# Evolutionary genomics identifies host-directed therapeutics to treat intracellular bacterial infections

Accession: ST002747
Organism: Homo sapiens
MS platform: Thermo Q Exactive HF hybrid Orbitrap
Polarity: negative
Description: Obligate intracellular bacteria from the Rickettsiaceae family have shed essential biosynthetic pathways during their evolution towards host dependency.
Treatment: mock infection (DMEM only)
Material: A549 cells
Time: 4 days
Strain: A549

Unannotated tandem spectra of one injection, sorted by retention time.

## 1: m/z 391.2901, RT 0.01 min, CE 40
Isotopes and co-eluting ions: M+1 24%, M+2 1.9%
52.3872	5
54.8618	5
59.0126	100
60.1841	5
60.4949	6
63.9644	5
81.3256	5
203.1746	5

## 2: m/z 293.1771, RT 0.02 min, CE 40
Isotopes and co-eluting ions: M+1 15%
85.9225	13
96.9592	22
135.0411	14
136.0886	30
146.9072	16
192.1147	24
193.1594	69
220.1469	46
221.1544	100
236.1061	61
249.1848	32
293.1776	57

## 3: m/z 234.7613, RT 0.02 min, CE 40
59.0126	20
132.8667	20
134.8642	100
136.8615	50
234.7600	17

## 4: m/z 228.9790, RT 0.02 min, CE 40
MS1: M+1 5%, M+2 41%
83.0239	100
160.9773	11
228.9788	35

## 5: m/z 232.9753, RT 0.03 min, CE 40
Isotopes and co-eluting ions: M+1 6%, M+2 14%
59.0126	100
132.8667	29
134.8642	44
188.9848	12
232.9765	8

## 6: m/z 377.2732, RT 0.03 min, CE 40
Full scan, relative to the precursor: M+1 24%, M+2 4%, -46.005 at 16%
92.0368	90
137.8674	86
166.0332	100
362.4060	96

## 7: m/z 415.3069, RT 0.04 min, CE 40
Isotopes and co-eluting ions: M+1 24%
58.1210	24
59.0128	100
69.3151	24
69.8372	24
92.8389	24
98.6743	24
116.6599	25
136.6973	26
139.9887	26
158.3833	24
175.7639	26
238.7002	23
301.7954	64

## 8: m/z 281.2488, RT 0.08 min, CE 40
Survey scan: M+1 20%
70.3145	1
281.2487	100

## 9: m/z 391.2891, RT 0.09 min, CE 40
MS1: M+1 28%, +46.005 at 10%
56.0003	5
59.0126	100
72.9887	5
301.7839	9
358.4218	6
371.3435	6

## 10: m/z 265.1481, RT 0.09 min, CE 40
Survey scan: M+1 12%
63.3239	7
65.5600	7
73.1357	8
96.9590	89
122.3125	8
122.6058	9
140.0262	9
211.4945	9
265.1483	100

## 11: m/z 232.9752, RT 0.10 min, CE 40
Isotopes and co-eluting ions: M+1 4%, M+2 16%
59.0126	100
188.9847	13
214.9140	4
232.9757	7

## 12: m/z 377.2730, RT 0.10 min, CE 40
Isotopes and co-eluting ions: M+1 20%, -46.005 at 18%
56.9309	57
106.9555	51
107.1310	54
149.0852	60
228.0043	53
301.7997	100

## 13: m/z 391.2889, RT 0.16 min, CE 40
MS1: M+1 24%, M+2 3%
59.0125	100
68.8984	4
258.9819	5
301.7966	5

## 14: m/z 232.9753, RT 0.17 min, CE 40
59.0126	100
188.9850	8
214.9133	9
232.9761	6

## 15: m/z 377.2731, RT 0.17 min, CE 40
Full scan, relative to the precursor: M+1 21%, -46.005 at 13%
61.8654	64
115.4164	69
119.4637	64
194.3241	76
207.8627	86
227.5800	61
301.7862	100
303.7468	68

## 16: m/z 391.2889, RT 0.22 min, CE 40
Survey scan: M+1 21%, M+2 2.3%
59.0125	100
182.8651	4
185.1990	5
212.0765	5
301.8000	13

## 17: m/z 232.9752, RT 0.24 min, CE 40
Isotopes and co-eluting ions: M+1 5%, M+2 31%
59.0126	100
185.1992	5
188.9855	11
214.9138	16

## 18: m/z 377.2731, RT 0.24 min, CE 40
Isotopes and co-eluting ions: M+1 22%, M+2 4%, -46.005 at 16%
55.0118	46
111.8467	45
196.9498	57
301.7960	100

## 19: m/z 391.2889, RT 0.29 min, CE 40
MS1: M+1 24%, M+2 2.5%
59.0125	100
112.0222	4
301.7978	9

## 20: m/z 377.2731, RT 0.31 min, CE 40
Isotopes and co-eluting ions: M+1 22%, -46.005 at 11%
58.0265	38
254.3013	49
301.7817	100
347.0540	46

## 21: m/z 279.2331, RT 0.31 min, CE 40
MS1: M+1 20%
55.0345	6
162.1614	6
165.0411	6
187.2310	6
279.2333	100

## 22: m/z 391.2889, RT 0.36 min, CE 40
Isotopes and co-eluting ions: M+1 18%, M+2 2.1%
59.0125	100
96.1411	5
135.0160	4
301.7873	8

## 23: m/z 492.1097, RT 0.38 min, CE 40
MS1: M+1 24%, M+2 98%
78.0974	21
184.8763	70
220.8537	100
301.7797	36
398.9422	27
449.0883	27
456.1344	74
492.1118	63

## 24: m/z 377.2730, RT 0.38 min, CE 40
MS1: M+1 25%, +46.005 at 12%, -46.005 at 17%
54.8654	48
55.3847	43
57.7231	42
62.2859	39
63.9703	42
69.5934	41
152.2393	42
164.2814	46
172.7081	43
242.0221	48
301.8024	100

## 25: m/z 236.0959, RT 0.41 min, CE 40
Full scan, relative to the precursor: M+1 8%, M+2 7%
63.9612	100
79.9562	99
116.0528	34
126.1279	10
172.1333	12
188.1109	21
236.0958	76

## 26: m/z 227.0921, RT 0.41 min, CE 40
141.0909	19
160.8422	34
165.0912	45
183.0040	52
183.1020	79
183.1385	100
206.9490	19
209.0822	40
227.0926	68

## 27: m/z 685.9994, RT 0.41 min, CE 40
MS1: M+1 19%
79.9566	11
98.9546	7
298.9430	100
466.8034	4

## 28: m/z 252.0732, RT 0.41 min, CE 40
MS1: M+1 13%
79.9562	100
188.1102	13
252.0731	49

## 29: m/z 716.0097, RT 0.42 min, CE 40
54.8976	14
71.8784	14
79.9563	18
172.0157	12
282.8503	12
298.9433	100
301.7984	20
364.7108	12
492.5086	14
517.7122	14
538.4899	15

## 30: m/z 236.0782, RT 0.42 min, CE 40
63.9612	99
79.9561	100
116.0529	40
126.1276	8
172.1339	14
188.1111	20
